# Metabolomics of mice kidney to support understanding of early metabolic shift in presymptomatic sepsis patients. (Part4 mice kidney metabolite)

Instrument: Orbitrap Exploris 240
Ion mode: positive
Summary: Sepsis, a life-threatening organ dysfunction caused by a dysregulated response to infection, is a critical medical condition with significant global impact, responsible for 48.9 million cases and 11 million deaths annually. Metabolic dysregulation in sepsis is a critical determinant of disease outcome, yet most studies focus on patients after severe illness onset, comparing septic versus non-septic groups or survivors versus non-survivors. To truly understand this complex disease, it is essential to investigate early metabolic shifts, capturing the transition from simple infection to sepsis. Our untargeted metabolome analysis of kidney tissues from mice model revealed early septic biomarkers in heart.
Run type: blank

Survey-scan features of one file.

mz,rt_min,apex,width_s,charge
130.965,0.05,6.6e4,8,-
114.066,0.09,1.4e5,9,-
819.320,0.09,3.7e4,8,-
132.102,0.13,2.6e4,79,-
401.866,0.14,3.0e4,14,-
476.817,0.15,4.2e4,9,-
447.836,0.15,2.4e4,9,-
403.860,0.16,8.5e4,17,-
446.853,0.16,6.3e4,9,-
415.846,0.16,5.6e4,12,-
173.029,0.18,2.3e5,24,-
271.883,0.19,2.7e4,14,-
417.840,0.21,1.4e5,25,1
485.830,0.21,2.8e4,17,-
157.018,0.22,8.1e4,34,-
467.802,0.22,5.2e4,52,-
172.033,0.22,2.6e4,21,-
429.824,0.24,9.6e4,34,-
499.828,0.24,2.8e4,16,-
416.844,0.24,2.5e4,23,-
431.819,0.25,3.9e5,38,1
400.801,0.26,2.1e5,47,-
308.900,0.26,8.9e4,51,-
158.017,0.26,8.0e4,32,-
485.811,0.26,7.0e4,12,-
430.823,0.26,6.7e4,38,-
470.812,0.26,5.6e4,50,-
422.804,0.26,3.5e4,50,-
488.822,0.26,3.4e4,51,-
167.972,0.26,2.5e4,40,-
100.932,0.27,4.7e4,8,-
177.993,0.27,3.6e4,11,-
121.990,0.27,2.7e4,19,-
420.810,0.27,2.6e4,48,-
171.033,0.27,2.5e4,23,-
306.894,0.27,2.5e4,16,-
151.969,0.27,2.5e4,15,-
264.873,0.28,4.8e5,10,1
135.969,0.28,4.5e5,29,-
191.972,0.28,4.4e5,33,-
263.889,0.28,3.9e5,9,1
104.963,0.28,3.8e5,14,-
73.969,0.28,3.7e5,6,-
96.982,0.28,2.3e5,13,-
282.883,0.28,2.3e5,8,-
81.954,0.28,2.2e5,14,-
88.968,0.28,1.9e5,10,-
115.963,0.28,1.6e5,19,-
281.899,0.28,1.4e5,8,-
98.980,0.28,1.0e5,20,-
130.963,0.28,1.0e5,11,-
246.862,0.28,9.9e4,8,-
258.901,0.28,9.4e4,40,-
97.966,0.28,9.3e4,29,-
173.961,0.28,8.7e4,10,-
118.979,0.28,8.1e4,12,-
278.889,0.28,7.5e4,11,-
281.912,0.28,7.4e4,11,-
262.878,0.28,7.2e4,8,-
464.723,0.28,6.8e4,9,-
145.967,0.28,6.2e4,8,-
148.973,0.28,6.0e4,9,-
160.013,0.28,6.0e4,33,-
159.982,0.28,5.7e4,10,-
144.983,0.28,5.6e4,8,-
149.972,0.28,5.4e4,14,-
261.893,0.28,5.4e4,8,-
145.953,0.28,5.3e4,13,-
99.964,0.28,5.0e4,20,-
192.972,0.28,5.0e4,23,-
205.988,0.28,4.8e4,12,-
336.803,0.28,4.7e4,11,-
190.988,0.28,3.9e4,6,-
127.956,0.28,3.5e4,6,-
416.816,0.28,3.3e4,35,-
296.899,0.28,3.2e4,11,-
149.985,0.28,3.1e4,14,-
283.900,0.28,3.0e4,7,-
158.974,0.28,2.9e4,12,-
163.964,0.28,2.9e4,8,-
582.658,0.28,2.9e4,6,-
256.906,0.28,2.7e4,20,-
378.813,0.28,2.5e4,10,-
103.979,0.29,1.1e5,11,-
131.961,0.29,8.6e4,11,-
118.959,0.29,5.7e4,18,-
122.974,0.29,5.7e4,16,-
295.892,0.29,5.5e4,46,-
136.989,0.29,4.1e4,15,-
133.959,0.29,3.8e4,12,-
267.896,0.29,3.7e4,11,-
71.973,0.29,3.1e4,6,-
131.950,0.29,3.1e4,18,-
280.888,0.29,3.0e4,11,-
133.974,0.29,3.0e4,70,-
146.974,0.29,2.9e4,13,-
284.884,0.29,2.4e4,11,-
398.805,0.31,4.7e4,49,-
399.804,0.31,4.1e4,36,-
139.965,0.31,3.5e4,69,-
402.799,0.31,3.1e4,48,-
418.811,0.33,1.2e5,49,-
401.802,0.33,3.4e4,48,-
448.846,0.35,2.5e4,33,-
257.917,0.37,3.4e4,45,-
85.048,0.43,2.6e4,71,-
433.818,0.44,5.9e4,38,-
463.827,0.44,4.3e4,50,-
271.909,0.44,2.8e4,35,-
114.066,0.52,1.4e5,72,-
461.830,0.53,3.9e4,49,-
478.840,0.54,2.6e4,47,-
462.825,0.57,2.5e5,49,-
479.853,0.57,2.5e4,49,-
480.836,0.58,1.0e5,49,-
460.830,0.58,6.6e4,49,-
172.992,0.59,1.9e5,49,-
118.966,0.59,1.4e5,52,-
464.826,0.59,4.1e4,49,-
260.878,0.60,2.5e4,31,-
505.831,0.64,4.7e4,42,-
124.039,0.64,2.6e4,77,-
102.972,0.65,2.5e4,7,-
445.798,0.67,3.0e4,44,-
154.982,0.69,4.1e4,47,-
463.809,0.80,6.3e4,41,-
481.818,0.85,4.5e4,52,-
484.828,0.86,9.4e4,51,-
482.836,0.86,5.0e4,46,-
381.800,0.87,4.3e4,48,-
294.908,0.89,3.3e4,59,-
160.181,0.96,3.1e4,7,-
248.901,1.01,2.8e5,4,-
148.977,1.01,2.2e5,52,-
102.970,1.01,1.8e5,4,-
130.965,1.01,1.8e5,4,-
120.957,1.01,8.7e4,3,-
116.986,1.01,7.8e4,4,-
232.928,1.01,7.4e4,2,-
230.890,1.01,7.3e4,4,-
266.911,1.01,6.9e4,4,-
136.986,1.01,4.6e4,68,-
134.996,1.01,3.5e4,3,-
376.820,1.01,3.5e4,4,-
166.987,1.01,3.4e4,9,-
247.917,1.01,3.4e4,3,-
378.859,1.01,3.0e4,3,-
394.831,1.01,3.0e4,4,-
88.952,1.01,2.7e4,3,-
76.967,1.01,2.7e4,3,-
137.970,1.02,9.3e4,72,-
266.887,1.02,3.8e4,3,-
120.981,1.02,3.6e4,3,-
138.967,1.02,3.3e4,3,-
330.337,1.06,3.4e4,62,-
189.073,1.09,4.0e4,4,-
314.850,1.09,3.7e4,4,-
115.037,1.09,3.4e4,5,-
107.974,1.10,5.5e4,49,-
135.969,1.11,4.2e5,43,-
144.013,1.11,3.2e4,10,-
253.860,1.11,2.5e4,7,-
144.997,1.12,5.3e4,14,-
271.871,1.12,3.4e4,6,-
478.840,1.14,2.4e4,16,-
480.836,1.16,9.9e4,16,-
463.809,1.16,7.3e4,16,-
389.808,1.16,2.7e4,16,-
484.828,1.17,1.0e5,18,1
175.988,1.17,5.8e4,22,-
482.836,1.17,5.5e4,17,-
505.831,1.17,4.0e4,8,-
464.826,1.17,3.9e4,7,-
90.948,1.18,8.6e4,42,-
87.968,1.18,5.6e4,68,-
463.827,1.18,4.1e4,17,-
314.314,1.18,3.7e4,69,-
461.830,1.18,3.6e4,8,-
180.967,1.18,3.2e4,16,-
135.081,1.22,3.3e5,3,-
107.086,1.22,1.3e5,3,-
157.170,1.22,9.7e4,3,-
253.017,1.22,9.6e4,3,-
152.086,1.22,9.2e4,2,-
88.069,1.22,6.6e4,2,-
89.076,1.22,4.8e4,2,-
106.086,1.22,4.0e4,5,-
239.106,1.26,3.0e4,3,-
136.953,1.27,8.1e4,22,-
162.164,1.27,2.4e4,3,-
181.951,1.28,4.3e4,16,-
150.112,1.28,3.7e4,4,-
104.107,1.28,3.5e4,5,-
280.905,1.28,3.3e4,22,-
121.105,1.28,3.2e4,3,-
294.884,1.30,3.9e4,22,-
152.071,1.30,3.6e4,79,-
74.953,1.30,3.2e4,41,-
481.819,1.31,4.5e4,16,-
258.251,1.31,2.6e4,69,-
